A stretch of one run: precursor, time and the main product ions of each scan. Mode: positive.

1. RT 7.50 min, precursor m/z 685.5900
intense, above 25% of base peak | 341.0216 / 355.0707 / 355.0490 / 429.0894 / 429.0645 / 147.0679
moderate, 5-25% | 207.0387 / 430.0891 / 431.0742 / 646.3692 / 356.0649 / 529.3521 / 226.0472 / 357.0746 / 409.1551 / 487.2773 / 496.3990 / 283.0557 / 441.2501 / 283.2725 / 344.0384 / 315.2220 / 495.4004 / 149.0449 / 341.3849 / 386.2764 / 342.0090 / 523.0093 / 535.4380 / 295.1054 / 403.2968 / 432.0859 / 547.4961 / 342.0235 / 337.1647 / 401.9841

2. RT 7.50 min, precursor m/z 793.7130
intense, above 25% of base peak | 475.3968 / 513.3975 / 709.5167 / 497.2729 / 227.1830 / 275.2479 / 514.4022 / 656.5796 / 309.2741 / 497.3761 / 496.3858 / 514.5585 / 302.2601 / 513.3732 / 243.2155 / 60.0845 / 495.4259 / 511.3822 / 535.3703 / 427.3633 / 441.2753 / 283.2724 / 357.2713 / 147.1149 / 588.4455 / 377.3026 / 390.2759 / 415.2879 / 447.3564 / 690.5040 / 695.5453 / 778.6124 / 245.1178 / 522.3474 / 637.4537 / 183.1057

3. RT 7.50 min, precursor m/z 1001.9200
intense, above 25% of base peak | 999.7371 / 401.1503 / 672.4684 / 717.4962 / 741.2236 / 732.5079 / 997.1202 / 185.1323 / 699.4671 / 721.5099 / 353.1393 / 389.2690 / 985.7473
moderate, 5-25% | 529.3481 / 984.6865 / 660.8547 / 671.4912 / 614.4732 / 673.5056 / 531.4231 / 462.3527

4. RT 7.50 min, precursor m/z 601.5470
intense, above 25% of base peak | 546.4886 / 339.2974 / 536.4644 / 265.2489 / 263.2238 / 173.1164 / 545.5183 / 527.4858 / 291.2702 / 545.4887 / 83.0829 / 162.1344 / 432.4295 / 475.4088 / 262.2514 / 401.3346 / 135.1212 / 327.2630 / 504.4526
moderate, 5-25% | 121.0992 / 91.0510 / 339.2860 / 118.0769 / 599.4856 / 133.0806 / 383.3431 / 509.4814 / 265.2631 / 199.1224 / 299.2772 / 109.0999 / 490.4021 / 153.1310 / 167.1392 / 193.1598 / 323.2997

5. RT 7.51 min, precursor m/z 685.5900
intense, above 25% of base peak | 341.0187 / 147.0653 / 266.9930 / 431.0800 / 430.0860 / 429.0898 / 111.0548 / 356.0710 / 171.1234 / 342.0234 / 221.0863 / 306.2701 / 401.9974 / 207.0288 / 267.9982 / 221.0334 / 221.0714 / 602.5071
moderate, 5-25% | 342.9919 / 641.4805 / 343.0096 / 225.0433 / 619.5289 / 196.1250 / 268.9822 / 547.4593 / 547.4901 / 270.2178 / 282.0582 / 355.0735 / 430.2118 / 667.6732 / 330.1543 / 281.0442 / 285.0183 / 229.1307

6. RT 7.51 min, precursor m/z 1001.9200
intense, above 25% of base peak | 107.0850 / 669.3820 / 869.3284 / 254.2442 / 592.4830 / 672.5388 / 774.6280 / 488.3691 / 207.1301 / 655.4910 / 450.2747 / 812.5358 / 898.9384 / 983.6716 / 572.3007 / 815.6511 / 273.1795 / 810.1015 / 911.6675 / 928.7477 / 372.1098 / 627.4414 / 673.4911 / 199.0584 / 342.2621 / 709.5157 / 671.4701 / 671.5222 / 973.4309 / 648.3174 / 723.5089 / 777.5789 / 800.5381 / 829.5975 / 953.7493

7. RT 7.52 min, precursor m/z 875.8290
intense, above 25% of base peak | 597.4855 / 595.4736 / 521.4288 / 599.5143 / 595.4495
moderate, 5-25% | 539.4426 / 596.4803 / 337.2765 / 857.6924 / 593.4460 / 596.4541 / 522.4296 / 243.2068 / 805.6404 / 585.4931 / 599.4927 / 594.4534 / 598.4891 / 777.6021 / 577.4660 / 201.1642 / 725.5913 / 215.1816 / 503.4296 / 337.2631 / 489.3690 / 241.1895 / 93.0658 / 121.0965 / 778.6580 / 91.0546 / 325.2431 / 221.2183 / 779.5952 / 407.3338 / 600.4951

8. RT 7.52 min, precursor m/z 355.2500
intense, above 25% of base peak | 165.1238 / 253.2507 / 245.2298 / 263.2312 / 95.0847 / 179.1447 / 133.1024 / 252.0497 / 109.1001 / 81.0689 / 355.2529 / 105.0731 / 67.0512 / 281.2436 / 153.1312 / 93.0688 / 299.2458
moderate, 5-25% | 280.2388 / 263.2474 / 264.2426 / 312.1053 / 121.0989 / 189.1694 / 105.0637 / 103.0709 / 310.9855 / 175.1337 / 123.1184

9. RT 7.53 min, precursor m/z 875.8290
intense, above 25% of base peak | 595.4682 / 597.4876 / 596.4767 / 599.4995 / 521.4293
moderate, 5-25% | 337.2702 / 539.4479 / 593.4542 / 497.3672 / 858.6996 / 540.4457 / 263.2338 / 503.4395 / 657.4750 / 598.4968 / 351.3117 / 600.5119 / 594.4541 / 355.2730 / 598.4719 / 522.4299 / 371.2744 / 175.1467 / 319.2637 / 521.4520 / 679.5079 / 395.3271 / 379.2404 / 409.3042 / 159.1135 / 763.5897 / 137.1341 / 777.6031 / 187.1505 / 285.2176 / 121.1004

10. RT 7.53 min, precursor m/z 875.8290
intense, above 25% of base peak | 595.4683 / 597.4824 / 596.4765 / 521.4315 / 599.5021 / 539.4485
moderate, 5-25% | 597.5045 / 598.4888 / 763.5737 / 858.6918 / 337.2705 / 97.0668 / 594.4458 / 489.3854 / 857.6928 / 655.5000 / 349.3686 / 317.2428 / 199.1456 / 520.4138 / 522.4437 / 214.1625 / 319.2641 / 593.4642 / 521.4656 / 613.4891 / 81.0710 / 615.4926 / 353.2433 / 593.4436 / 777.6027 / 540.4566 / 147.1221 / 261.2263 / 107.0882 / 291.2391

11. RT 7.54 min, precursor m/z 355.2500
intense, above 25% of base peak | 245.2244 / 253.2497 / 263.2359 / 67.0556 / 109.1003
moderate, 5-25% | 123.1152 / 267.0153 / 105.0739 / 217.1887 / 175.1544 / 204.1744 / 207.1758 / 97.1047 / 138.1403 / 235.2447 / 183.1687 / 161.1404 / 121.1071 / 156.1098 / 57.0346 / 165.1629 / 239.1891 / 264.2400 / 119.0899 / 137.0918 / 225.1401 / 117.0764 / 181.1637 / 281.2543 / 151.1136 / 282.2644 / 69.0675 / 136.1188 / 283.2503 / 269.9916 / 161.1303

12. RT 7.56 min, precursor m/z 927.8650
intense, above 25% of base peak | 896.7257 / 460.2966 / 145.1025 / 894.7175 / 779.7936 / 876.7115 / 895.7379 / 465.3223 / 613.4813
moderate, 5-25% | 925.7056 / 617.7772 / 893.7562 / 909.7019 / 367.2411 / 671.5007 / 201.1622 / 161.1317 / 894.7370 / 596.4578 / 794.6754 / 277.2094 / 468.2119 / 871.2582 / 337.2733 / 355.0590 / 831.2727 / 180.1485 / 401.3315 / 440.6542 / 895.7690 / 311.2530 / 448.9605 / 599.5079 / 631.4790 / 308.1867 / 628.5154

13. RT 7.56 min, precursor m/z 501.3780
intense, above 25% of base peak | 501.3716
moderate, 5-25% | 281.0488
faint, below 5% | 281.0738 / 326.9751 / 283.0508 / 415.0320 / 303.1330 / 408.2893 / 444.3776 / 233.1871 / 149.0413 / 339.2831 / 341.0182 / 470.3646 / 298.9381 / 342.0198 / 415.0170 / 147.0648 / 364.0922 / 416.0452 / 281.0266

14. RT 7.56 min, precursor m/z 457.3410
intense, above 25% of base peak | 457.3470
moderate, 5-25% | 219.0664
faint, below 5% | 285.0950 / 416.2264 / 387.3195 / 330.9547 / 311.1109 / 393.1942 / 417.0328 / 379.0109 / 415.2175

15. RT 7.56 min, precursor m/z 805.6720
intense, above 25% of base peak | 523.3225 / 622.4807 / 262.2503 / 621.4807 / 745.4885 / 644.5976 / 621.5163 / 623.4980 / 626.5939 / 615.0314
moderate, 5-25% | 627.5917 / 746.5090 / 746.4742 / 628.6215 / 618.0781 / 628.6671 / 436.2937 / 747.4780 / 426.3092 / 507.3737 / 775.1278 / 805.6663 / 528.3609 / 125.1303 / 629.6088 / 576.4741 / 622.7917 / 301.2173 / 434.9291 / 455.3475 / 492.3553 / 626.6191 / 311.2672 / 532.4500 / 748.4584 / 746.4203

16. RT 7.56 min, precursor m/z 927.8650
intense, above 25% of base peak | 895.7086 / 894.7206 / 908.7475 / 411.3559 / 926.0486 / 249.2252 / 597.4877 / 671.4655 / 107.0882 / 596.5071 / 627.4579 / 601.5104 / 893.7142 / 672.5074 / 438.3569 / 687.1410 / 437.3522 / 631.4986 / 83.0432 / 786.5349 / 792.6249 / 842.5943 / 245.2197 / 752.6301 / 925.6755 / 649.5243 / 501.3572 / 613.4576 / 647.5011 / 839.5983 / 672.4861 / 273.2298 / 515.3943 / 518.5837 / 608.7444 / 649.4683

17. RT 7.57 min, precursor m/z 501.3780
intense, above 25% of base peak | 501.3787
moderate, 5-25% | 281.0506 / 343.0071 / 281.0612
faint, below 5% | 187.1498 / 341.0133 / 342.2801 / 282.0431 / 449.3585 / 326.9966 / 290.2597 / 417.0426 / 415.0351 / 97.0325 / 176.1500 / 289.2073 / 147.1236 / 221.0791 / 405.3302 / 416.0497 / 247.0792 / 411.3584 / 461.2584 / 91.0520 / 497.8407 / 359.0312 / 67.0543

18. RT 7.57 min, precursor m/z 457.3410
intense, above 25% of base peak | 327.9619 / 411.1652 / 285.0918 / 261.1314 / 417.2249 / 192.9336 / 164.0671 / 427.3405

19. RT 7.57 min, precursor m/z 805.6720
intense, above 25% of base peak | 622.4751 / 621.4924 / 746.4807 / 262.2581 / 626.6133 / 623.4946 / 626.5810 / 262.2428 / 523.3173 / 280.2638 / 263.2621 / 745.5018 / 627.5939 / 691.9351 / 745.4686
moderate, 5-25% | 494.3838 / 747.4866 / 537.5215 / 133.0794 / 184.0843 / 524.3389 / 465.2461 / 495.3558 / 404.3815 / 125.0920 / 502.3313 / 397.3200 / 435.3354 / 490.1755 / 183.1352 / 289.2193 / 501.3479 / 622.5192 / 321.2367 / 382.3783 / 691.4342

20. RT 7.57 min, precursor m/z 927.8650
intense, above 25% of base peak | 894.7214 / 876.7089 / 555.4078 / 636.5336 / 261.2228 / 211.1481 / 614.4835 / 782.6233 / 631.4952 / 631.4724 / 259.1955 / 277.2198 / 613.4645 / 502.4157 / 874.9670 / 297.2144 / 321.0659 / 365.2792 / 311.2509 / 536.4684 / 618.5396 / 121.1003 / 926.3639 / 106.0704
moderate, 5-25% | 751.5950 / 859.7326 / 369.2863 / 105.0691 / 671.4802 / 733.6160 / 925.7196 / 595.4761 / 539.4568 / 119.0834 / 585.4961 / 594.4700

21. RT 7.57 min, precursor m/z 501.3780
intense, above 25% of base peak | 501.3781
moderate, 5-25% | 341.0190 / 281.0472
faint, below 5% | 282.0525 / 147.0647 / 158.0884 / 147.1339 / 221.0863 / 415.0335 / 149.0455 / 95.0846 / 319.1900 / 425.2372 / 81.0654 / 283.0612 / 285.2229 / 73.0502 / 165.0901 / 150.0444 / 183.0496 / 148.0639 / 284.8260 / 326.9612 / 417.0298 / 415.0556 / 415.0169 / 259.2095

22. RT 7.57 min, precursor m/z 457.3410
intense, above 25% of base peak | 81.0693 / 285.0938 / 89.0568 / 329.1200 / 237.1279 / 337.1791 / 369.2982 / 333.1577 / 277.2172 / 295.0861 / 411.1429 / 328.9695 / 397.2814 / 417.1862 / 157.0998 / 319.2168

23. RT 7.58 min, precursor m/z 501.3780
intense, above 25% of base peak | 501.3807 / 281.0463
moderate, 5-25% | 221.0734 / 326.9578
faint, below 5% | 147.0661 / 415.0329 / 276.1971 / 326.9721 / 341.0210 / 74.0394 / 177.1183 / 95.0788 / 416.0432 / 328.9729 / 376.3549 / 441.3314 / 73.0500 / 148.0656 / 411.3452 / 266.0412 / 283.0414 / 301.2509 / 73.1065 / 334.3012 / 343.0055 / 373.1452 / 127.0346 / 149.0377 / 255.1954 / 407.2011 / 132.0876 / 267.0106

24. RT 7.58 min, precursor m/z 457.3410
intense, above 25% of base peak | 411.1573 / 416.0281 / 432.3832
moderate, 5-25% | 275.1900 / 282.1861 / 379.0066 / 455.0616 / 405.4571 / 412.1720

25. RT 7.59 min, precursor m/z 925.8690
intense, above 25% of base peak | 424.3183 / 183.1693 / 595.4813 / 662.6691 / 199.1489 / 521.4448 / 893.7473 / 907.7550 / 205.8426 / 106.9527 / 430.0646 / 83.0815 / 117.8795 / 718.6204 / 875.7037 / 687.5876 / 671.4790 / 191.2063 / 356.0707 / 805.4211 / 895.7366 / 277.2265 / 304.9775 / 639.7014 / 242.8111 / 312.0356 / 802.5902 / 498.7862 / 181.1621 / 342.3623 / 569.4918 / 628.5217
moderate, 5-25% | 513.3828

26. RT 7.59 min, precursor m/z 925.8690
intense, above 25% of base peak | 875.7154 / 893.7098 / 894.6952 / 907.6866 / 907.7322 / 521.4457 / 293.2131 / 894.7351 / 309.2498 / 648.5098 / 877.7237 / 781.1208 / 395.1653 / 579.4661 / 109.0939 / 875.6876 / 374.2364 / 647.4677
moderate, 5-25% | 795.5101 / 556.6934 / 618.5466 / 643.4888 / 809.6628 / 69.0677 / 593.4824 / 631.3811 / 784.6727 / 631.5110 / 891.8154 / 281.2464 / 430.3779 / 607.4670 / 267.2082 / 282.0541 / 342.3698 / 834.3380

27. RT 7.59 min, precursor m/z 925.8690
intense, above 25% of base peak | 893.7343 / 595.4828 / 884.6013 / 907.7625 / 701.5574 / 625.4712 / 308.2982 / 876.6893 / 615.4944 / 894.7153 / 596.4802 / 521.4313 / 825.6376
moderate, 5-25% | 681.8516 / 353.2716 / 813.6904 / 73.0483 / 896.4064 / 109.0622 / 595.4336 / 245.2222 / 262.2186 / 630.4352 / 767.5806 / 893.6953 / 291.2032 / 499.3549 / 782.5751 / 266.9968 / 614.4866 / 856.6726 / 337.2779 / 293.1953 / 296.2621 / 275.2044 / 631.4897

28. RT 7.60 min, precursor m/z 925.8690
intense, above 25% of base peak | 893.7175 / 429.4065 / 629.4855 / 159.1185 / 907.7217 / 532.4567 / 875.7008
moderate, 5-25% | 894.7153 / 611.4591 / 908.7443 / 150.0170 / 519.4005 / 781.6214 / 281.0525 / 631.5042 / 782.7000 / 495.3796 / 596.4931 / 655.5200 / 780.6261 / 503.4211 / 645.4927 / 545.4066 / 475.0277 / 770.6140 / 300.2665 / 597.4382 / 558.4615 / 727.4460 / 450.8457 / 768.5692 / 155.1420 / 599.5329 / 331.2697 / 543.4432 / 766.9779

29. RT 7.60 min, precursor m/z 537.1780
intense, above 25% of base peak | 281.0494 / 283.0488 / 282.0437 / 415.0362
moderate, 5-25% | 282.0582 / 416.0396 / 147.0657 / 326.9653 / 417.0333 / 503.1192 / 344.0008 / 341.0291 / 342.0147 / 223.0601 / 221.0762 / 327.9688
faint, below 5% | 464.9209 / 207.0323 / 73.0446 / 343.0290 / 428.9839 / 221.0870 / 417.0543 / 520.1414 / 521.1243 / 505.0972 / 283.0285 / 302.1871 / 327.9536 / 341.0107 / 155.9081 / 149.0473 / 284.0536

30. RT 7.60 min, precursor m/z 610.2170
intense, above 25% of base peak | 355.0695 / 281.0515 / 358.0691 / 415.0426
moderate, 5-25% | 221.0823 / 357.0711 / 310.3145 / 356.0687 / 266.9988 / 401.9850 / 281.2614 / 521.4258 / 282.0511 / 400.9873 / 353.2704 / 223.0966 / 501.4034 / 285.0012 / 339.0361 / 269.1550 / 402.9760 / 356.0835 / 539.4448 / 299.2328 / 354.2735 / 594.5771
faint, below 5% | 178.0932 / 207.0295 / 165.1279 / 279.2395 / 492.0459 / 342.0321 / 355.1500 / 328.9586 / 355.3089 / 401.0017

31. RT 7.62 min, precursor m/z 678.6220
intense, above 25% of base peak | 396.3135 / 339.2794 / 636.5400 / 340.2970 / 567.3373 / 322.2722 / 661.5330 / 213.1463 / 227.0403 / 339.2912
moderate, 5-25% | 125.1337 / 141.1248 / 337.2627 / 399.1843 / 339.3128 / 323.2697 / 627.5372 / 263.2348 / 636.5624 / 676.5031 / 331.2997 / 245.2298 / 155.0818 / 638.5578 / 142.1644 / 519.4162 / 270.1718 / 414.3318 / 663.4931 / 61.9426 / 105.0715 / 263.2702 / 501.9243 / 167.0872 / 645.5949 / 264.2333

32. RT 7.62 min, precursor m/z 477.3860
intense, above 25% of base peak | 461.5298 / 302.2573 / 477.3823 / 93.0711 / 121.0996
moderate, 5-25% | 79.0510 / 252.8120 / 303.2658 / 235.2008 / 407.1943 / 111.1186 / 182.1581 / 191.1862 / 301.2777 / 248.2472 / 79.0586 / 155.1742 / 179.1758 / 402.3023 / 242.2010 / 257.0796 / 265.2489

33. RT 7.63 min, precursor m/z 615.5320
intense, above 25% of base peak | 175.1411 / 261.2245 / 337.2765 / 89.0562 / 597.4835 / 527.4764 / 599.5042 / 337.2633 / 241.1728 / 339.2896 / 163.1452 / 335.2531 / 456.3461 / 295.2310 / 506.4324 / 107.0848 / 93.0665 / 145.0974 / 407.3171 / 523.4543 / 491.4193 / 245.2278 / 279.2319 / 321.2441 / 223.2094 / 543.4709 / 261.2646 / 355.2871 / 133.1015 / 225.1744 / 190.1674 / 341.2439 / 355.2633 / 600.4780 / 173.1267 / 135.1171

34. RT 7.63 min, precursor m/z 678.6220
intense, above 25% of base peak | 339.2885
moderate, 5-25% | 323.2789 / 601.4907 / 660.5269 / 340.2920 / 263.2392 / 322.2662 / 291.2775 / 350.1554 / 662.6042 / 81.0708 / 355.2819 / 396.3182 / 135.1112 / 511.2665 / 663.5145 / 678.6315 / 165.1724 / 337.2764 / 354.2992 / 67.0508 / 112.0851 / 191.1060 / 574.9988 / 639.5638 / 216.1463 / 636.5391 / 661.5341 / 263.2205 / 175.1513 / 385.3824 / 414.3229 / 635.4313
faint, below 5% | 400.1962 / 163.1539

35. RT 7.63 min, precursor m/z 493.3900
intense, above 25% of base peak | 493.3912
moderate, 5-25% | 110.1081 / 361.3233 / 177.1618 / 421.3574
faint, below 5% | 134.1037 / 209.0086 / 283.1704 / 383.1372 / 213.1581 / 245.0989 / 245.2319 / 123.1197 / 177.1158 / 97.1023 / 477.3843 / 81.0723 / 110.0643 / 468.2036 / 271.3022 / 277.2143 / 155.1088 / 263.2477 / 93.0694 / 403.3396 / 453.2135 / 136.1218 / 175.1491 / 401.3353 / 478.4182 / 239.1534 / 410.1210 / 125.0539 / 109.1067

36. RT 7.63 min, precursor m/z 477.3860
intense, above 25% of base peak | 477.3905 / 460.3509
moderate, 5-25% | 271.2412 / 357.3572 / 107.0816 / 389.3498 / 111.0420 / 305.0494 / 365.1188 / 265.2514
faint, below 5% | 69.0655 / 121.0980 / 157.0395 / 238.1784 / 403.3406 / 462.7692

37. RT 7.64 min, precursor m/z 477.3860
intense, above 25% of base peak | 477.3916
moderate, 5-25% | 93.0732 / 272.9892 / 119.0787 / 403.3645 / 95.0873 / 203.1749 / 266.2587 / 139.1130 / 219.1810 / 199.1479
faint, below 5% | 265.2476 / 305.0583 / 389.3251 / 95.0803 / 133.0929 / 431.1271

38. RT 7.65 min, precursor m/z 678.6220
intense, above 25% of base peak | 339.2909
moderate, 5-25% | 341.2997 / 639.4334 / 396.2970 / 397.3131 / 339.2674 / 661.5239 / 322.2638 / 245.2285 / 281.2647 / 337.2699 / 660.5689 / 319.2605 / 481.3672 / 493.3947 / 660.5441 / 341.2827 / 622.3162 / 127.1114 / 321.1140 / 399.1823 / 338.2942 / 584.8955 / 323.2698 / 114.9831 / 161.1304 / 512.2604 / 661.5653
faint, below 5% | 340.3042 / 249.1627 / 323.2871 / 322.2789 / 181.1211 / 602.5172

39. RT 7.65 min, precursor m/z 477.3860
intense, above 25% of base peak | 477.3907
moderate, 5-25% | 303.0658 / 121.1014 / 306.0650 / 265.2523 / 124.1123 / 245.2133 / 95.0883
faint, below 5% | 171.1338 / 99.0824 / 97.0608 / 256.9700 / 384.3043

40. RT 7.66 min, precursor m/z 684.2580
intense, above 25% of base peak | 341.0163 / 356.0772 / 429.0882 / 221.0791 / 355.0771
moderate, 5-25% | 355.0602 / 337.2850 / 400.9782 / 357.0722 / 281.0468 / 207.0294 / 431.0797 / 342.0168 / 109.1334 / 566.2025 / 188.2262 / 359.0257 / 343.0178 / 574.1817 / 501.7697 / 208.0406 / 358.0844 / 178.9535 / 371.0196 / 464.3275 / 561.0873 / 384.4650 / 437.2429 / 472.4351 / 557.8237 / 149.0490 / 355.1707 / 529.4941 / 589.7060 / 266.9917 / 443.2573

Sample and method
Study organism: Lecanicillium psalliotae
Instrument: Xevo TQ MS
Strain: H35
Project: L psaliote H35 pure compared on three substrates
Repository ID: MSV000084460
